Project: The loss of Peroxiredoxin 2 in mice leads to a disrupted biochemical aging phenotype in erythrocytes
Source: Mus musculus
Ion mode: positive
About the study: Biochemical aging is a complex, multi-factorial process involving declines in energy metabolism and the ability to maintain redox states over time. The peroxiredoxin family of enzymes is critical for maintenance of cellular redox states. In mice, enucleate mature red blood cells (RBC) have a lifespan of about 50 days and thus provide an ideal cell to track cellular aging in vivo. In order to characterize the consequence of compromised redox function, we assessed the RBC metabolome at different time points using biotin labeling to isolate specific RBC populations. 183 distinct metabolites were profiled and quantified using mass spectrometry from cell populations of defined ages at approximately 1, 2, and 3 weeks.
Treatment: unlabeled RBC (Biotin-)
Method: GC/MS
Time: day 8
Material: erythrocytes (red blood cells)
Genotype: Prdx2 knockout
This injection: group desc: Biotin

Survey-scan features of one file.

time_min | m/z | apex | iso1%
4.09 | 100.1 | 2.4e6 | 12
4.09 | 59.1 | 7.4e5 | -
4.09 | 86.1 | 6.2e5 | -
4.09 | 58.1 | 4.8e5 | -
4.09 | 115.0 | 4.6e5 | -
4.09 | 76.1 | 4.4e5 | -
4.09 | 132.1 | 4.3e5 | -
4.16 | 207.1 | 1.7e6 | 21
4.22 | 86.2 | 9.6e5 | 10
4.22 | 115.1 | 4.1e5 | -
4.27 | 72.1 | 6.0e5 | -
4.31 | 207.1 | 1.5e6 | 19
4.34 | 174.1 | 9.2e5 | -
4.34 | 130.1 | 7.5e5 | -
4.36 | 73.0 | 4.5e7 | 9
4.36 | 147.1 | 3.8e7 | 17
4.36 | 117.0 | 3.0e7 | 10
4.36 | 191.2 | 6.6e6 | 24
4.36 | 190.2 | 5.1e6 | -
4.36 | 66.1 | 4.2e6 | -
4.36 | 72.0 | 3.9e6 | -
4.36 | 133.1 | 2.5e6 | 14
4.36 | 145.9 | 2.3e6 | -
4.36 | 59.1 | 1.9e6 | -
4.36 | 88.1 | 1.9e6 | 11
4.36 | 131.1 | 1.8e6 | -
4.36 | 219.1 | 1.5e6 | 21
4.36 | 145.1 | 1.2e6 | -
4.36 | 58.1 | 1.1e6 | -
4.36 | 55.1 | 9.6e5 | -
4.36 | 115.0 | 9.3e5 | -
4.36 | 71.1 | 8.2e5 | -
4.36 | 87.1 | 7.0e5 | -
4.36 | 67.0 | 6.6e5 | -
4.36 | 52.1 | 6.4e5 | -
4.36 | 101.1 | 6.1e5 | -
4.36 | 61.1 | 5.9e5 | 6
4.36 | 132.2 | 5.4e5 | -
4.36 | 102.1 | 5.3e5 | -
4.36 | 189.3 | 4.9e5 | -
4.37 | 65.3 | 4.5e5 | -
4.43 | 221.1 | 1.1e6 | 23
4.46 | 188.2 | 8.0e5 | 11
4.47 | 73.0 | 1.9e7 | 8
4.47 | 147.1 | 4.1e6 | 15
4.47 | 103.0 | 3.6e6 | 10
4.47 | 192.1 | 2.9e6 | 13
4.47 | 77.0 | 1.7e6 | 8
4.47 | 272.2 | 8.1e5 | 21
4.47 | 56.1 | 5.8e5 | -
4.47 | 100.1 | 5.7e5 | -
4.47 | 242.1 | 4.9e5 | 18
4.61 | 72.1 | 5.0e5 | -
4.61 | 147.1 | 3.6e6 | 17
4.61 | 217.2 | 4.3e5 | -
4.70 | 143.1 | 2.6e6 | 15
4.70 | 75.1 | 1.0e6 | -
4.70 | 70.1 | 7.3e5 | -
4.70 | 188.2 | 6.1e5 | 20
4.74 | 112.2 | 8.6e5 | -
4.75 | 126.1 | 1.5e6 | -
4.75 | 169.1 | 1.2e6 | -
4.75 | 85.0 | 7.8e7 | -
4.75 | 195.1 | 1.3e6 | -
4.75 | 51.0 | 9.2e5 | -
4.75 | 253.7 | 4.3e5 | -
4.76 | 86.1 | 2.8e8 | 11
4.76 | 196.4 | 2.6e6 | -
4.76 | 68.1 | 1.8e6 | -
4.76 | 104.0 | 1.3e6 | -
4.76 | 269.2 | 1.1e6 | -
4.76 | 62.1 | 8.7e5 | -
4.76 | 207.1 | 8.5e5 | 20
4.76 | 148.2 | 5.4e5 | -
4.76 | 73.0 | 2.0e8 | 11
4.76 | 198.1 | 7.7e7 | 13
4.76 | 76.9 | 7.0e7 | 10
4.76 | 58.1 | 4.6e7 | -
4.76 | 72.1 | 4.1e7 | -
4.76 | 56.1 | 3.9e7 | -
4.76 | 70.1 | 2.8e7 | -
4.76 | 57.1 | 2.5e7 | -
4.76 | 127.0 | 2.0e7 | 8
4.76 | 120.0 | 1.4e7 | 12
4.76 | 130.1 | 1.3e7 | 14
4.76 | 71.1 | 1.1e7 | -
4.76 | 69.0 | 9.7e6 | -
4.76 | 170.1 | 8.7e6 | 11
4.76 | 255.2 | 7.8e6 | 16
4.76 | 59.1 | 6.4e6 | -
4.76 | 55.1 | 5.4e6 | -
4.76 | 113.1 | 5.0e6 | -
4.76 | 143.0 | 3.9e6 | -
4.76 | 54.1 | 3.8e6 | -
4.76 | 63.0 | 3.5e6 | -
4.76 | 99.1 | 2.9e6 | -
4.76 | 270.2 | 2.7e6 | 16
4.76 | 100.1 | 2.6e6 | -
4.76 | 83.1 | 2.3e6 | -
4.76 | 149.1 | 2.2e6 | 8
4.76 | 195.7 | 1.8e6 | -
4.76 | 107.0 | 1.6e6 | -
4.76 | 50.4 | 1.5e6 | -
4.76 | 97.1 | 1.5e6 | -
4.76 | 119.0 | 1.5e6 | -
4.76 | 81.1 | 1.4e6 | -
4.76 | 254.2 | 1.1e6 | -
4.76 | 60.1 | 1.1e6 | -
4.76 | 53.1 | 1.1e6 | -
4.76 | 125.1 | 1.0e6 | -
4.76 | 135.1 | 9.9e5 | 15
4.76 | 114.1 | 9.1e5 | -
4.76 | 82.1 | 9.0e5 | -
4.76 | 61.1 | 8.8e5 | -
4.76 | 96.1 | 8.2e5 | -
4.76 | 241.2 | 8.1e5 | 19
4.76 | 144.2 | 7.9e5 | -
4.76 | 145.2 | 7.9e5 | -
4.76 | 98.1 | 6.9e5 | -
4.76 | 90.0 | 6.9e5 | -
4.76 | 64.1 | 6.8e5 | -
4.76 | 118.1 | 6.7e5 | -
4.76 | 106.1 | 6.3e5 | -
4.76 | 111.1 | 6.2e5 | -
4.76 | 66.1 | 5.9e5 | -
4.76 | 185.2 | 5.7e5 | -
4.76 | 134.1 | 5.2e5 | -
4.76 | 193.9 | 4.8e5 | -
4.76 | 101.1 | 4.7e5 | -
4.76 | 67.1 | 4.7e5 | -
4.76 | 103.1 | 4.3e5 | -
4.76 | 109.1 | 4.2e5 | -
4.76 | 108.1 | 4.2e5 | -
4.76 | 52.1 | 4.1e5 | -
4.77 | 116.1 | 8.5e6 | 12
4.77 | 147.1 | 2.1e6 | -
4.77 | 190.1 | 5.5e5 | -
4.79 | 170.1 | 6.7e5 | -
4.86 | 75.0 | 1.3e6 | -
4.86 | 55.1 | 1.1e6 | -
4.86 | 82.1 | 1.0e6 | -
4.86 | 67.1 | 9.2e5 | -
4.86 | 81.1 | 6.9e5 | -
4.86 | 59.1 | 5.4e5 | -
4.86 | 83.1 | 4.3e5 | -
4.90 | 143.1 | 2.0e6 | -
4.90 | 144.1 | 4.3e5 | -
4.90 | 194.2 | 9.3e5 | -
4.90 | 70.1 | 8.1e5 | -
4.91 | 195.1 | 8.1e6 | 9
4.91 | 167.1 | 2.0e6 | 7
4.91 | 56.1 | 1.3e6 | -
4.91 | 69.0 | 1.0e6 | -
4.91 | 166.2 | 4.1e5 | -
4.92 | 102.1 | 6.7e6 | 15
4.92 | 147.1 | 3.5e6 | 15
4.92 | 72.0 | 8.6e5 | -
4.92 | 204.2 | 5.2e5 | 23
4.92 | 66.1 | 4.6e5 | -
4.93 | 73.0 | 6.8e6 | 10
4.93 | 101.0 | 4.8e5 | -
4.93 | 176.1 | 4.5e5 | -
5.01 | 188.3 | 4.2e5 | 17
5.02 | 73.0 | 2.4e6 | 10
5.02 | 130.1 | 5.2e5 | -
5.04 | 267.1 | 4.7e5 | 31
5.09 | 158.1 | 1.1e6 | 11
5.09 | 116.1 | 5.4e5 | -
5.09 | 100.1 | 4.4e5 | 14
5.10 | 86.1 | 2.1e6 | 10
5.13 | 191.2 | 4.6e5 | -
5.17 | 195.1 | 1.0e6 | 9
5.17 | 210.2 | 5.5e5 | 17
5.17 | 209.2 | 5.1e5 | -
5.17 | 56.1 | 6.2e5 | -
5.17 | 69.0 | 4.3e5 | -
5.30 | 84.1 | 5.6e5 | 10
5.32 | 77.0 | 5.7e5 | -
5.32 | 72.2 | 4.6e5 | -
5.32 | 91.1 | 3.1e6 | -
5.32 | 92.1 | 1.9e6 | 10
5.32 | 148.2 | 1.1e6 | 17
5.32 | 65.1 | 4.6e5 | -
5.42 | 73.0 | 7.5e6 | 8
5.42 | 221.1 | 3.0e6 | 26
5.42 | 147.1 | 1.4e6 | 13
5.42 | 248.0 | 1.1e6 | 19
5.42 | 225.1 | 1.1e6 | 24
5.42 | 207.1 | 9.6e5 | 22
5.42 | 336.2 | 9.0e5 | 30
5.43 | 151.1 | 5.2e5 | 14
5.43 | 71.9 | 5.2e5 | -
5.45 | 126.1 | 4.5e5 | 17
5.47 | 86.2 | 4.7e5 | -
5.54 | 86.1 | 5.7e5 | 8
5.57 | 225.1 | 3.0e6 | 20
5.57 | 248.1 | 1.2e6 | -
5.57 | 224.1 | 5.2e5 | -
5.57 | 249.1 | 4.1e5 | -
5.57 | 73.0 | 7.1e6 | 12
5.57 | 221.1 | 5.6e6 | 24
5.57 | 72.3 | 1.6e6 | -
5.57 | 147.1 | 1.1e6 | -
5.57 | 207.1 | 1.1e6 | 25
5.57 | 77.0 | 8.1e5 | 13
5.57 | 205.1 | 6.1e5 | -
5.62 | 198.1 | 5.8e6 | 11
5.62 | 56.1 | 5.7e5 | 11
5.63 | 73.0 | 1.2e7 | 9
5.63 | 77.0 | 1.2e6 | -
5.63 | 72.0 | 9.0e5 | -
5.64 | 147.1 | 2.9e6 | 17
5.64 | 174.0 | 7.3e5 | 18
5.64 | 192.2 | 5.9e5 | -
5.64 | 151.1 | 5.5e5 | 15
5.64 | 103.1 | 5.3e5 | 14
5.65 | 281.1 | 6.4e5 | 24
5.70 | 100.2 | 4.1e5 | -
5.79 | 211.0 | 9.7e5 | 14
5.82 | 174.2 | 6.3e6 | 14
5.82 | 73.0 | 4.4e6 | 11
5.82 | 253.3 | 5.6e5 | 14
5.82 | 77.1 | 4.5e5 | -
5.96 | 97.4 | 5.6e5 | -
5.96 | 98.1 | 3.4e6 | 9
5.96 | 210.2 | 2.0e6 | 9
5.96 | 69.1 | 7.4e5 | -
5.97 | 84.1 | 9.1e5 | 9
5.97 | 70.1 | 7.3e5 | 12
5.97 | 181.1 | 5.6e5 | 14
5.97 | 82.1 | 4.9e5 | -
5.97 | 68.1 | 4.8e5 | -
5.97 | 56.1 | 4.4e5 | -
6.01 | 189.1 | 1.0e6 | 14
6.01 | 171.2 | 4.1e5 | -
6.01 | 147.1 | 2.0e6 | 20
6.06 | 86.2 | 4.8e5 | -
6.13 | 100.1 | 1.0e6 | 8
6.14 | 170.2 | 5.6e5 | 18
6.19 | 206.2 | 1.9e6 | -
6.20 | 298.0 | 1.3e7 | -
6.20 | 297.5 | 5.4e6 | -
6.20 | 91.1 | 3.4e6 | -
6.20 | 92.1 | 2.6e6 | 12
6.20 | 132.0 | 1.6e6 | -
6.20 | 294.2 | 1.1e6 | -
6.20 | 162.1 | 1.1e6 | -
6.20 | 312.0 | 8.4e5 | -
6.20 | 281.3 | 5.9e5 | -
6.20 | 253.0 | 5.8e5 | -
6.20 | 311.1 | 5.3e5 | -
6.20 | 292.0 | 5.2e5 | -
6.20 | 65.0 | 4.5e5 | -
6.20 | 90.2 | 4.2e5 | -
6.20 | 299.1 | 2.1e8 | 25
6.20 | 73.0 | 8.2e7 | 8
6.20 | 314.1 | 2.5e7 | 23
6.20 | 133.0 | 1.6e7 | 16
6.20 | 283.1 | 1.3e7 | 22
6.20 | 211.0 | 1.2e7 | 15
6.20 | 207.1 | 1.1e7 | 21
6.20 | 297.1 | 8.3e6 | -
6.20 | 193.0 | 8.1e6 | 19
6.20 | 147.1 | 8.1e6 | 17
6.20 | 191.0 | 7.2e6 | -
6.20 | 225.1 | 5.0e6 | 17
6.20 | 296.4 | 4.3e6 | -
6.20 | 295.8 | 3.3e6 | -
6.20 | 313.1 | 3.2e6 | -
6.20 | 205.1 | 2.9e6 | -
6.20 | 189.1 | 2.7e6 | -
6.20 | 59.1 | 2.7e6 | -
6.20 | 115.0 | 2.6e6 | -
6.20 | 119.0 | 2.1e6 | -
6.20 | 181.0 | 2.1e6 | 18
6.20 | 192.1 | 2.0e6 | -
6.20 | 77.0 | 1.9e6 | -
6.20 | 221.1 | 1.7e6 | 26
6.20 | 210.1 | 1.6e6 | -
6.20 | 137.0 | 1.6e6 | 12
6.20 | 227.1 | 1.6e6 | 14
6.20 | 117.0 | 1.6e6 | -
6.20 | 103.0 | 1.5e6 | -
6.20 | 121.0 | 1.4e6 | -
6.20 | 269.1 | 1.4e6 | 23
6.20 | 105.0 | 1.1e6 | -
6.20 | 179.0 | 9.9e5 | -
6.20 | 165.0 | 9.0e5 | -
6.20 | 311.6 | 8.8e5 | -
6.20 | 177.0 | 8.7e5 | -
6.20 | 58.1 | 8.2e5 | -
6.20 | 61.1 | 8.1e5 | 12
6.20 | 267.1 | 7.9e5 | -
6.20 | 293.1 | 7.9e5 | -
6.20 | 167.0 | 7.8e5 | 13
6.20 | 312.4 | 7.5e5 | -
6.20 | 183.0 | 7.5e5 | -
6.20 | 223.1 | 7.4e5 | -
6.20 | 57.1 | 7.2e5 | -
6.20 | 224.1 | 6.5e5 | -
6.20 | 145.2 | 6.1e5 | -
6.20 | 123.0 | 5.8e5 | -
6.20 | 55.1 | 5.0e5 | -
6.20 | 163.1 | 4.9e5 | -
6.20 | 120.1 | 4.9e5 | -
6.20 | 104.1 | 4.7e5 | -
6.20 | 126.1 | 4.4e5 | -
6.20 | 197.0 | 4.3e5 | -
6.20 | 310.2 | 4.2e5 | -
6.20 | 290.4 | 4.1e5 | -
6.20 | 255.1 | 4.1e5 | 22
6.21 | 131.0 | 3.3e6 | -
6.21 | 294.8 | 2.1e6 | -
6.21 | 151.0 | 1.6e6 | 10
6.21 | 190.2 | 1.4e6 | -
6.21 | 71.1 | 1.3e6 | -
6.21 | 293.7 | 9.7e5 | -
6.21 | 282.1 | 9.0e5 | -
6.21 | 70.1 | 8.5e5 | -
6.21 | 112.1 | 7.5e5 | -
6.21 | 56.1 | 6.6e5 | -
6.21 | 146.0 | 5.7e5 | -
6.21 | 180.1 | 5.6e5 | -
6.21 | 118.1 | 5.6e5 | -
6.21 | 204.2 | 5.6e5 | -
6.21 | 116.1 | 5.5e5 | -
6.21 | 87.1 | 4.7e5 | -
6.21 | 89.0 | 4.1e5 | -
6.23 | 127.1 | 2.4e6 | 14
6.23 | 69.0 | 7.6e5 | -
6.23 | 170.2 | 6.1e5 | -
6.41 | 73.1 | 3.0e6 | 10
6.41 | 316.1 | 4.8e5 | 13
6.41 | 77.0 | 4.4e5 | -
6.43 | 142.1 | 3.9e6 | 12
6.44 | 72.5 | 1.3e6 | -
6.46 | 112.1 | 4.0e6 | 9
6.46 | 224.2 | 1.7e6 | 11
6.46 | 98.1 | 1.2e6 | 11
6.46 | 68.1 | 5.9e5 | -
6.46 | 209.1 | 4.9e5 | 12
6.46 | 96.1 | 4.9e5 | -
6.46 | 195.2 | 4.3e5 | 14
6.46 | 56.1 | 1.6e6 | -
6.46 | 69.0 | 6.5e5 | -
6.46 | 70.0 | 4.6e5 | -
6.46 | 54.1 | 4.5e5 | -
6.46 | 82.1 | 4.2e5 | -
6.50 | 174.1 | 2.0e6 | 19
6.50 | 147.1 | 8.8e5 | -
6.50 | 248.2 | 4.4e5 | 22
6.54 | 72.2 | 1.3e6 | -
6.54 | 73.0 | 9.9e6 | 7
6.54 | 282.2 | 5.1e6 | 16
6.54 | 125.0 | 2.7e6 | 11
6.54 | 213.2 | 2.4e6 | 16
6.54 | 267.2 | 2.3e6 | 19
6.54 | 147.1 | 2.1e6 | 14
6.54 | 97.1 | 1.7e6 | -
6.54 | 56.1 | 1.5e6 | -
6.54 | 77.0 | 1.4e6 | -
6.54 | 69.0 | 1.3e6 | -
6.54 | 140.1 | 1.2e6 | 7
6.54 | 111.1 | 9.4e5 | -
6.54 | 98.1 | 9.2e5 | -
6.54 | 68.1 | 7.2e5 | -
6.54 | 96.1 | 6.7e5 | -
6.54 | 253.2 | 6.1e5 | 16
6.54 | 104.1 | 6.0e5 | -
6.54 | 177.1 | 5.8e5 | 18
6.54 | 198.2 | 5.5e5 | 24
6.54 | 55.1 | 5.5e5 | -
6.54 | 169.1 | 5.3e5 | -
6.54 | 82.1 | 5.1e5 | -
6.54 | 70.1 | 4.9e5 | -
6.54 | 281.1 | 4.8e5 | -
6.54 | 170.1 | 4.5e5 | -
6.54 | 54.1 | 4.3e5 | -
6.65 | 73.0 | 1.1e6 | -
6.65 | 82.1 | 6.7e5 | 10
6.66 | 98.1 | 2.1e6 | 7
6.66 | 97.1 | 4.7e5 | -
6.75 | 73.0 | 5.6e6 | 9
6.75 | 207.1 | 3.0e6 | -
6.75 | 295.1 | 6.9e5 | 28
6.76 | 147.1 | 7.5e5 | -
6.77 | 72.2 | 4.8e5 | -
6.78 | 208.1 | 7.4e5 | -
6.79 | 122.1 | 1.9e6 | 11
6.79 | 121.1 | 6.6e5 | -
6.91 | 204.2 | 7.4e6 | 21
6.91 | 73.0 | 6.7e6 | 11
6.91 | 218.1 | 4.4e6 | 18
6.91 | 147.1 | 1.5e6 | 16
6.91 | 100.1 | 8.9e5 | -
6.91 | 188.1 | 8.0e5 | -
6.91 | 278.2 | 6.0e5 | 15
6.91 | 203.3 | 4.8e5 | -
6.91 | 202.6 | 4.5e5 | -
6.92 | 72.1 | 6.2e5 | -
